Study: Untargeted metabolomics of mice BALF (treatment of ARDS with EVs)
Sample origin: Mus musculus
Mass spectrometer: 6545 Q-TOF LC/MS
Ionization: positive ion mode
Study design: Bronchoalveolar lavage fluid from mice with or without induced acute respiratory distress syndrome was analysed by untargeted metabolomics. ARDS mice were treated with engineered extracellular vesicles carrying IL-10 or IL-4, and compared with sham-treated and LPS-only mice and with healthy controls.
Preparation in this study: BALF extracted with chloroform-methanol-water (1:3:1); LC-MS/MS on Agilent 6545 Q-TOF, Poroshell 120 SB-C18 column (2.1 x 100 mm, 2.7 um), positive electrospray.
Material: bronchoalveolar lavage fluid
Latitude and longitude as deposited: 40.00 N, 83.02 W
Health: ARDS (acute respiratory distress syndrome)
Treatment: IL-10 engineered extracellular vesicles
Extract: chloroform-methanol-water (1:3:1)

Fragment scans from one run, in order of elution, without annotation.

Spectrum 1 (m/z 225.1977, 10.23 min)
ions = [(119.0293,22),(127.0738,40),(132.9580,19),(138.0958,52),(147.0664,80),(155.0822,29),(155.1177,100),(160.9388,60),(160.9797,19),(189.0476,48),(217.2162,32)]

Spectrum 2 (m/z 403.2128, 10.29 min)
ions = [(89.0602,2),(353.2226,1),(395.0379,1),(395.2288,6),(403.2121,100)]

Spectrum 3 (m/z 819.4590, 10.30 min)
ions = [(701.4102,4),(750.9016,4),(761.3246,4),(775.7504,4),(776.9048,4),(780.8235,4),(782.7294,4),(808.0634,4),(808.9496,4),(810.5583,4),(811.1275,4),(812.1483,4),(812.4270,6),(814.6852,5),(815.7913,4),(815.8434,8),(817.0463,5),(817.2749,7),(817.3973,13),(817.4874,6),(817.6419,3),(817.7900,10),(817.9344,9),(819.4607,100)]

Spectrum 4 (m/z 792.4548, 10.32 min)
ions = [(469.8857,3),(527.9990,4),(606.7670,4),(627.7925,4),(721.5214,4),(762.4053,4),(762.9013,4),(765.8478,3),(775.9811,4),(780.2155,3),(782.1497,4),(785.1638,4),(786.7388,9),(787.1088,4),(787.3936,4),(787.6647,4),(788.2382,4),(789.0660,5),(789.2191,4),(789.7019,4),(789.8283,4),(789.9673,9),(790.0806,4),(790.2390,7),(790.4874,7),(790.5582,5),(790.8186,4),(792.4453,100)]

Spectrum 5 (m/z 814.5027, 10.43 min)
ions = [(684.3116,6),(741.4269,5),(748.6210,6),(759.6652,6),(781.4401,6),(784.8039,6),(786.2212,6),(794.3727,6),(796.7849,6),(803.9711,6),(805.1185,6),(807.6176,5),(808.8746,5),(809.6321,6),(809.6698,6),(809.7439,7),(810.0245,6),(810.6760,7),(811.8680,16),(812.0749,5),(812.1480,7),(812.3915,7),(812.4988,6),(812.5362,6),(812.8923,24),(814.5020,100)]

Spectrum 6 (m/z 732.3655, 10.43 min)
ions = [(631.4512,35),(688.3577,34),(707.4540,34),(710.4630,34),(711.4147,34),(715.5253,35),(723.6576,35),(726.1620,36),(726.9388,35),(727.8705,34),(728.7049,34),(729.2843,42),(729.3341,46),(729.8026,35),(730.0027,35),(730.1007,51),(730.2430,58),(730.3716,48),(730.4249,48),(730.5829,100),(730.6702,97),(730.7471,61),(730.7943,62)]

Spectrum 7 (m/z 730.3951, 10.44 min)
ions = [(80.0576,1),(367.2064,1),(670.5541,3),(675.7451,4),(709.9526,2),(709.9854,1),(710.2029,3),(720.2659,4),(725.1367,2),(726.2158,1),(726.2944,4),(726.4036,1),(727.2530,4),(727.3450,1),(727.6782,4),(727.7948,1),(728.0632,4),(728.3557,2),(730.3940,100)]

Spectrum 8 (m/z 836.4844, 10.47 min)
ions = [(113.0937,2),(498.4523,1),(521.6092,2),(634.3831,2),(726.0566,3),(729.0185,5),(771.4045,2),(774.2226,4),(779.5850,3),(787.7526,4),(815.6603,1),(818.4208,2),(821.0459,1),(827.4955,1),(827.9590,1),(831.6169,5),(832.3903,4),(832.5038,1),(832.9419,2),(833.7484,3),(833.9683,5),(834.3387,4),(834.4789,5),(834.7273,15),(834.8284,1),(834.9301,9),(836.4816,100)]

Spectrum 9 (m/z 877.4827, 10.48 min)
ions = [(608.6138,2),(653.8207,2),(689.2319,1),(799.0778,1),(806.8793,3),(810.8061,4),(829.2474,4),(840.4345,4),(841.4898,2),(844.8497,4),(846.9675,4),(851.5708,3),(862.2149,1),(863.7408,4),(870.2774,4),(872.7083,3),(872.8228,4),(874.5772,2),(874.6152,4),(874.9472,4),(875.1263,4),(875.2218,2),(875.3599,4),(875.4162,1),(875.7177,4),(875.8315,3),(875.9479,4),(877.4822,100)]

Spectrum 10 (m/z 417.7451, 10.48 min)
ions = [(89.0587,1),(133.0869,3),(144.0761,2),(177.1123,2),(210.1169,2),(221.1343,1),(232.1296,5),(254.1446,1),(261.1308,2),(276.1663,3),(298.1734,3),(351.7019,1),(373.2355,2),(374.2180,1),(380.8096,1),(395.2292,2),(401.2309,2),(409.2274,3),(417.7443,100)]

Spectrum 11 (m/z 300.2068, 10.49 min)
ions = [(142.0909,2),(198.0607,1),(210.1515,2),(268.1638,3),(282.1956,4),(282.6959,4),(283.3467,1),(283.9418,1),(291.2010,21),(291.6964,1),(300.2072,100)]

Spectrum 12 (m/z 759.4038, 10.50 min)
ions = [(443.9252,3),(513.9611,3),(732.7563,3),(743.8204,2),(747.5955,2),(748.0486,4),(750.6290,4),(751.6265,4),(751.8966,4),(754.6617,4),(754.7324,4),(755.2864,3),(755.4901,4),(755.9937,4),(756.0885,4),(756.1973,3),(756.6174,7),(756.7126,6),(757.0190,4),(757.1331,2),(757.5728,4),(757.6759,5),(757.7972,10),(759.4011,100)]

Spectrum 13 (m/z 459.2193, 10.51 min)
ions = [(147.0680,2),(376.6766,2),(376.9946,2),(427.2163,1),(436.2146,14),(436.7111,4),(437.1913,1),(443.3456,2),(450.2492,1),(459.2177,100)]

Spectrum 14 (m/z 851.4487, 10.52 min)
ions = [(759.3914,6),(780.0124,6),(789.0270,6),(819.4550,6),(828.5922,6),(829.9764,6),(831.3598,6),(833.6744,6),(835.6716,6),(835.8549,6),(846.1161,6),(847.2706,6),(847.4879,6),(848.2229,6),(848.3381,10),(849.0432,6),(849.1831,11),(849.3047,13),(849.4090,14),(849.7704,7),(849.8760,7),(851.4477,100)]

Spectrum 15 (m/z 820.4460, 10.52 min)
ions = [(677.8174,11),(700.9746,11),(710.0229,9),(710.4174,11),(733.8242,10),(737.4361,10),(747.0479,11),(769.6606,11),(791.1788,10),(796.8738,11),(808.4117,11),(808.4530,11),(809.3407,11),(812.1835,11),(813.9153,11),(814.9066,11),(814.9749,13),(815.0731,12),(816.1326,11),(817.0052,11),(817.1534,11),(817.5531,12),(817.6980,12),(817.9756,12),(818.1538,11),(818.4659,21),(820.4447,100)]

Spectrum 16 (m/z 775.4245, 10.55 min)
ions = [(151.1148,1),(315.1916,1),(450.5440,1),(496.9551,1),(713.2714,2),(730.8732,1),(738.4195,2),(764.8048,3),(766.1518,3),(768.1102,1),(768.6297,3),(770.6219,3),(771.1539,3),(771.3504,2),(772.0322,1),(772.6878,5),(772.7465,2),(772.8389,2),(773.5956,4),(773.7834,5),(773.8972,3),(775.4236,100)]

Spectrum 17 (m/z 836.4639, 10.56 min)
ions = [(159.0775,3),(672.0903,7),(673.9618,6),(715.4280,7),(780.9037,7),(791.0758,5),(791.9540,6),(810.4216,7),(814.2164,6),(816.4078,7),(820.5619,7),(830.2965,7),(830.3318,9),(830.7643,7),(831.0820,7),(831.6576,8),(832.8104,6),(833.4702,11),(833.9683,8),(834.7881,7),(834.8475,11),(834.8942,9),(836.4604,100)]

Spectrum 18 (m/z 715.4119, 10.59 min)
ions = [(627.1124,3),(655.1312,3),(676.4741,3),(681.6631,3),(687.6520,3),(694.0535,3),(694.9869,3),(696.8078,3),(700.1780,3),(700.3113,3),(703.8656,3),(707.6157,3),(709.6884,2),(709.8359,3),(710.2787,3),(710.4032,3),(710.6391,3),(711.7846,3),(712.5960,3),(712.7959,3),(712.9921,3),(713.1944,3),(713.2993,3),(713.3854,5),(713.7258,4),(713.8466,3),(715.4118,100)]

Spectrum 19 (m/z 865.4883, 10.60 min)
ions = [(606.5901,4),(719.6034,4),(805.7348,4),(812.0822,4),(827.1041,4),(842.7263,4),(851.4858,4),(855.1124,4),(855.2918,4),(858.4830,4),(860.4328,4),(862.5383,4),(862.6025,4),(862.7360,4),(862.9423,5),(863.0886,12),(863.1922,4),(863.3051,7),(863.3568,5),(863.4072,5),(863.5510,8),(863.6693,5),(863.7755,5),(863.9254,5),(865.4900,100)]

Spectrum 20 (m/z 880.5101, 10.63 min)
ions = [(356.7159,1),(546.9431,1),(584.5497,3),(761.6433,2),(805.1431,3),(828.5655,3),(862.6282,3),(867.8867,2),(868.4375,3),(871.5127,3),(873.5031,1),(873.5500,2),(874.6906,2),(875.7225,1),(875.8055,3),(875.9549,3),(876.0010,4),(876.6292,3),(877.3066,2),(878.0148,3),(878.4919,4),(878.6323,4),(878.9088,4),(878.9783,4),(880.5105,100)]

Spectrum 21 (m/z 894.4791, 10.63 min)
ions = [(95.0529,1),(161.0998,2),(247.1294,1),(548.2798,2),(706.3641,1),(724.8162,2),(742.4579,1),(786.8002,4),(876.1420,1),(880.1683,4),(884.3729,4),(889.1136,4),(889.8875,2),(890.3801,1),(890.8820,5),(890.9507,1),(891.5235,1),(892.0309,1),(892.2289,2),(892.2885,4),(892.3979,11),(892.4887,8),(892.6120,5),(892.7250,4),(892.8522,1),(892.9052,4),(894.4778,100)]

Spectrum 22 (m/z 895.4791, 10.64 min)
ions = [(695.3768,3),(752.4703,5),(762.3605,5),(796.1888,5),(860.5287,5),(868.5650,3),(880.8568,5),(883.6058,5),(883.9449,6),(888.8333,3),(892.2763,5),(892.6402,6),(892.7989,11),(892.9420,6),(893.3991,5),(893.4701,7),(893.5919,7),(893.7751,11),(895.4802,100)]

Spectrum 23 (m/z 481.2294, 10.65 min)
ions = [(457.7299,1),(458.1890,2),(458.2284,32),(458.7260,3),(458.8000,1),(463.7698,1),(481.2336,100)]

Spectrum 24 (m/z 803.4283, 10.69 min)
ions = [(699.2081,6),(746.9343,6),(747.2507,6),(771.1562,6),(774.4711,6),(781.2151,6),(786.2759,6),(787.1067,6),(792.2170,6),(795.5604,6),(796.8726,6),(799.1888,6),(799.4950,6),(799.7555,6),(799.9794,6),(800.5753,6),(800.6755,11),(801.0361,6),(801.2733,6),(801.3289,13),(801.4294,9),(801.5724,8),(801.6475,12),(801.7324,7),(801.8102,8),(803.4271,100)]

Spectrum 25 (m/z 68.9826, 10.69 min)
ions = [(68.9834,100),(69.0325,45)]

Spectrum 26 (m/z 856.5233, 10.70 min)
ions = [(89.0602,9),(754.8135,12),(821.1985,11),(837.8771,10),(840.3698,11),(847.0632,12),(848.2085,12),(850.6885,12),(850.9229,13),(851.6415,12),(853.7205,23),(853.8376,14),(853.9572,19),(854.0575,14),(854.1787,12),(854.2443,15),(854.3532,13),(854.6570,12),(854.7659,15),(854.9343,14),(856.5177,100)]

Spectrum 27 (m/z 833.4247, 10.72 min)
ions = [(660.3643,4),(797.3445,3),(803.4420,4),(812.7809,3),(815.4497,3),(819.8342,3),(820.6291,4),(820.9410,3),(826.7770,4),(827.5042,4),(828.3446,4),(829.0123,3),(829.1777,3),(829.3471,4),(831.0615,3),(831.1168,5),(831.5141,3),(831.5892,7),(831.6561,3),(831.9237,11),(833.4180,100)]

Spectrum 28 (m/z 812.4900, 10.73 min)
ions = [(243.1360,2),(637.1498,2),(641.8853,3),(783.0367,3),(783.6151,3),(785.3809,3),(800.6787,2),(801.6891,3),(804.3641,3),(805.7764,3),(807.4596,3),(808.6154,2),(808.7094,3),(808.7778,6),(808.9914,3),(810.0337,2),(810.3903,3),(810.5552,5),(810.7629,5),(810.8419,4),(812.4872,100)]

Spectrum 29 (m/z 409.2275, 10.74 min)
ions = [(73.0275,4),(87.0469,1),(89.0606,1),(232.1255,1),(249.1303,1),(265.1647,1),(276.1551,1),(351.6965,2),(395.2299,23),(395.7285,5),(409.2266,100)]

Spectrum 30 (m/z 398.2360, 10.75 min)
ions = [(73.0276,5),(177.1144,2),(205.1068,3),(221.1406,4),(243.1484,2),(287.1802,2),(384.2374,100),(384.7404,32),(398.2378,39)]

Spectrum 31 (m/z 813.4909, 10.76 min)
ions = [(74.0318,4),(193.1210,5),(629.3705,5),(738.6153,6),(757.6968,7),(761.7542,5),(769.0024,4),(787.3131,4),(788.7011,6),(789.7793,7),(794.9599,7),(802.8856,4),(804.6520,6),(808.1496,6),(810.3127,4),(810.5539,5),(810.8834,7),(810.9280,6),(811.2474,8),(811.3927,7),(813.4903,100)]

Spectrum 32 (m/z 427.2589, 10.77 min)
ions = [(87.0440,5),(89.0594,3),(131.0704,6),(133.0838,2),(176.1086,2),(177.1153,2),(201.1090,1),(219.1231,6),(221.1404,3),(228.1334,1),(243.1504,6),(265.1661,7),(286.1667,1),(308.1867,3),(352.2138,2),(353.2204,4),(374.2269,3),(375.7344,2),(384.2350,1),(397.2530,1),(405.2438,3),(409.2440,2),(413.2441,5),(413.2687,2),(413.7447,4),(418.2505,12),(418.7531,5),(427.2563,100)]

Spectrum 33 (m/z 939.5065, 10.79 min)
ions = [(79.0539,1),(103.0546,1),(209.1102,1),(722.3203,1),(730.8950,1),(741.8832,4),(773.4405,1),(777.2961,2),(802.2162,4),(843.1191,4),(897.5282,4),(910.1612,2),(927.1387,4),(931.6885,2),(932.5189,4),(932.8305,1),(933.8272,1),(935.1296,1),(937.4214,1),(937.5777,4),(937.7715,8),(937.8751,2),(939.5073,100)]

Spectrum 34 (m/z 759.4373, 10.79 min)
ions = [(376.2307,3),(692.5144,3),(729.3695,4),(730.6407,3),(734.9515,4),(738.8329,4),(746.6340,4),(750.0679,4),(752.5482,4),(754.6259,3),(754.7842,4),(755.8241,4),(756.2751,4),(756.9125,4),(757.0336,4),(757.1487,4),(757.4899,4),(757.6189,4),(757.8079,4),(757.9008,4),(759.4370,100)]

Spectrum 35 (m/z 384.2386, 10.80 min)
ions = [(133.0884,12),(133.1219,1),(221.1420,4),(243.1485,18),(243.2324,1),(313.7311,1),(366.1882,3),(380.4557,2),(384.2343,100)]

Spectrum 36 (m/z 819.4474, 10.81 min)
ions = [(523.3010,3),(632.2836,2),(678.9861,3),(714.7469,2),(721.3678,5),(728.7639,2),(741.4969,4),(794.9272,4),(795.0511,3),(804.1236,4),(807.9249,5),(808.3228,5),(811.4757,5),(813.2458,5),(814.9351,3),(816.5039,5),(816.6309,5),(816.7898,4),(816.9070,5),(817.4044,5),(817.6447,2),(817.8773,5),(819.4473,100)]

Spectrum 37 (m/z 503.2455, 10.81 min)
ions = [(435.4898,1),(480.2444,28),(480.7457,6),(498.5388,2),(499.7899,2),(500.4248,1),(503.2471,100)]

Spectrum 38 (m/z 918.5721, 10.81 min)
ions = [(177.1099,2),(273.1663,1),(648.9702,2),(805.3377,4),(808.4771,4),(839.0582,4),(844.1470,4),(859.5527,4),(888.4567,4),(893.1808,4),(900.5540,2),(911.9883,2),(912.2908,9),(912.5079,3),(913.1412,4),(913.9210,4),(914.6821,3),(914.9399,4),(915.7599,4),(915.9841,4),(916.0760,5),(916.4573,7),(916.5644,13),(916.7020,8),(916.9589,5),(918.5765,100)]

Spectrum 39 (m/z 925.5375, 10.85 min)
ions = [(772.5844,4),(792.7998,5),(805.5089,5),(819.2241,6),(832.9230,5),(833.7561,5),(851.5298,6),(865.4129,5),(918.4988,5),(920.6513,5),(920.8329,5),(921.2716,5),(922.3951,9),(922.5046,6),(922.6182,6),(922.6655,6),(922.9774,6),(923.0668,12),(923.1199,8),(923.3083,6),(923.4639,9),(923.5367,7),(923.7302,15),(923.7808,10),(923.8786,13),(924.0143,16),(925.5298,100)]

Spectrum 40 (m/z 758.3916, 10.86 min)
ions = [(601.9240,5),(624.5627,5),(682.6271,5),(691.9147,5),(706.8390,5),(715.1271,5),(720.9720,6),(735.0101,5),(738.1594,5),(741.7985,5),(751.7946,5),(751.9226,6),(752.5699,5),(752.8426,5),(753.9939,5),(754.1710,5),(754.4016,6),(755.2142,10),(755.3024,6),(755.4945,9),(755.5576,17),(755.8702,7),(756.1141,5),(756.2971,5),(756.5782,14),(756.7108,6),(756.8173,5),(758.3909,100)]

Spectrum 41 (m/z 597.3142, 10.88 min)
ions = [(457.2122,4),(465.7938,4),(548.9392,3),(553.5694,4),(572.1025,4),(586.5127,4),(589.4410,4),(590.1423,4),(591.1752,4),(591.5765,4),(591.7979,5),(592.2879,4),(593.0397,5),(593.4470,5),(593.6004,4),(593.7973,8),(594.1037,8),(594.1898,6),(594.3488,6),(594.4958,4),(594.7004,11),(594.7574,8),(595.2919,9),(595.4059,5),(595.5633,6),(595.6497,4),(595.7585,3),(597.3140,100)]

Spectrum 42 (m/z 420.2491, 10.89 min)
ions = [(73.0281,3),(133.0866,5),(177.1124,4),(199.1326,2),(243.1545,5),(406.2511,100),(406.7537,38),(407.2495,2),(420.2487,55)]

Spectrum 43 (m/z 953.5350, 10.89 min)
ions = [(829.4661,5),(850.5290,5),(850.8163,5),(860.2999,5),(872.9323,5),(883.8089,5),(900.9221,5),(932.0512,5),(932.9284,5),(936.4171,5),(945.3502,5),(947.4103,5),(948.5123,7),(949.2706,5),(949.4338,5),(949.8010,6),(950.0871,5),(950.8213,10),(950.8849,10),(950.9883,7),(951.1525,6),(951.6205,8),(951.8214,10),(951.9222,7),(952.0238,7),(953.5363,100)]

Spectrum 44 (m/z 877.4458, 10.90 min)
ions = [(66.0812,3),(297.1860,3),(778.4426,3),(830.4376,3),(844.5579,3),(857.7081,5),(859.6931,3),(860.4875,3),(866.7979,3),(868.1680,3),(869.2670,3),(870.4777,3),(872.6199,3),(873.0795,3),(873.2451,4),(873.8534,3),(874.3726,6),(874.4245,4),(874.7839,5),(874.9100,6),(874.9639,6),(875.2387,6),(875.3042,4),(875.6436,4),(875.6841,3),(875.7999,4),(875.8662,4),(877.4445,100)]

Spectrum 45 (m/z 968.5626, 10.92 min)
ions = [(672.7977,2),(814.5701,1),(855.9738,3),(881.2002,1),(882.4052,1),(883.9213,1),(948.6052,1),(949.5601,2),(960.8055,1),(961.4657,2),(963.7680,1),(964.8438,2),(964.9705,4),(965.2776,1),(966.2062,1),(966.4144,2),(966.6668,2),(966.7390,1),(967.0029,2),(967.0574,1),(968.5620,100)]

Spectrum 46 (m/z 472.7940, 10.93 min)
ions = [(73.0281,2),(87.0434,2),(89.0609,6),(102.0696,3),(117.0899,2),(124.0821,2),(133.0862,8),(177.1129,5),(199.1250,3),(221.1387,3),(243.1541,7),(265.1652,4),(309.1941,2),(428.2620,3),(450.2068,2),(450.7845,1),(472.7941,100)]

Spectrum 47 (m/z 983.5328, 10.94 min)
ions = [(323.0008,1),(679.3016,2),(701.5132,1),(904.1758,4),(908.3223,4),(914.6943,4),(937.4219,1),(939.5144,4),(940.7411,2),(974.2618,4),(978.2413,4),(978.9413,4),(979.0493,1),(979.5061,2),(979.7703,2),(980.7172,4),(980.9660,4),(981.0284,6),(981.1594,1),(981.5781,4),(981.6625,1),(981.7189,3),(981.8557,4),(983.5303,100)]

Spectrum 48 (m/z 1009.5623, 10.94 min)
ions = [(131.9857,1),(325.1968,1),(671.0993,1),(743.6652,1),(744.1124,2),(773.8087,1),(777.8211,1),(777.8884,3),(787.9041,4),(828.7426,2),(895.3261,4),(1000.9569,3),(1002.2097,2),(1004.3055,3),(1006.3776,3),(1006.4991,1),(1007.0814,5),(1007.2158,1),(1007.6542,3),(1007.9221,4),(1008.0499,4),(1009.5632,100)]

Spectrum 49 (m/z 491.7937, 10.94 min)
ions = [(272.0797,1),(439.2558,1),(469.2748,1),(483.2805,2),(483.7814,1),(491.7931,100)]

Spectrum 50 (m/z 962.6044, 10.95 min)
ions = [(75.0337,2),(178.1146,1),(671.4375,1),(677.7393,4),(741.5381,2),(846.5259,4),(853.9106,1),(885.6769,4),(885.8159,1),(901.5440,1),(903.5126,4),(913.7928,4),(955.4330,3),(956.2864,1),(956.6392,4),(956.7463,1),(958.9229,4),(959.1958,4),(959.4084,5),(959.5477,4),(959.6374,1),(959.7021,8),(959.9908,7),(960.3396,5),(960.4075,1),(960.6347,3),(960.9099,4),(962.6027,100)]

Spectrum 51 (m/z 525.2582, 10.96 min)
ions = [(440.2595,2),(492.8659,1),(502.2562,24),(502.4108,1),(502.7550,9),(503.0641,1),(504.1633,1),(507.3212,2),(513.2183,3),(515.7062,4),(515.7997,1),(522.7462,1),(522.8586,4),(522.9366,1),(525.2597,100)]
